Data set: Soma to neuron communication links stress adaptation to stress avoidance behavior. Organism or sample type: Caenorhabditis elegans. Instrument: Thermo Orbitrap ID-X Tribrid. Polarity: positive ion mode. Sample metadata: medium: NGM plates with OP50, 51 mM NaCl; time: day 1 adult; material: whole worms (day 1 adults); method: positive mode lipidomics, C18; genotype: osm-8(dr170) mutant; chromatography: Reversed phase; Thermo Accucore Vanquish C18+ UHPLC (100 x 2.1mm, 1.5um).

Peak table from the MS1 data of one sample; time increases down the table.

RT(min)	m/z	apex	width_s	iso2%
7.49	405.2675	1.1e5	129	-
7.52	760.4909	7.9e5	8	17
7.52	283.1149	1.1e5	61	-
7.54	722.4753	2.1e5	8	-
7.57	788.5797	5.0e5	9	14
7.57	840.5745	1.3e5	12	-
7.62	838.5352	1.3e5	9	-
7.62	914.4306	1.3e5	11	-
7.62	886.3997	1.2e5	11	-
7.62	869.3721	1.1e5	8	-
7.62	826.0293	1.0e5	6	-
7.64	800.5197	9.4e5	14	11
7.64	729.5256	4.0e5	11	-
7.64	836.5891	3.3e5	8	48
7.64	852.5738	2.8e5	9	-
7.64	828.6050	2.3e5	9	-
7.64	828.5117	1.5e5	8	-
7.67	886.6062	9.7e5	8	-
7.67	866.5107	1.0e5	9	-
7.72	758.5327	1.9e5	12	-
7.72	776.5427	1.3e5	8	-
7.74	760.5483	3.8e5	8	-
7.74	774.5280	1.3e5	9	-
7.74	464.3215	1.1e5	278	-
7.74	399.1991	1.0e5	20	-
7.77	1017.1274	1.9e5	11	-
7.79	711.4940	8.9e5	9	-
7.79	786.5062	8.0e5	8	-
7.79	740.5456	3.2e5	8	-
7.79	809.5437	2.4e5	9	-
7.79	814.5955	2.2e5	24	-
7.79	623.5030	1.0e5	8	-
7.82	432.2954	2.8e5	134	-
7.82	817.4988	2.4e5	8	-
7.82	690.5063	1.8e5	12	-
7.82	412.3783	1.4e5	8	-
7.82	492.3161	1.4e5	173	-
7.82	1050.3375	1.3e5	12	-
7.82	854.5681	1.3e5	8	-
7.82	400.2327	1.1e5	17	-
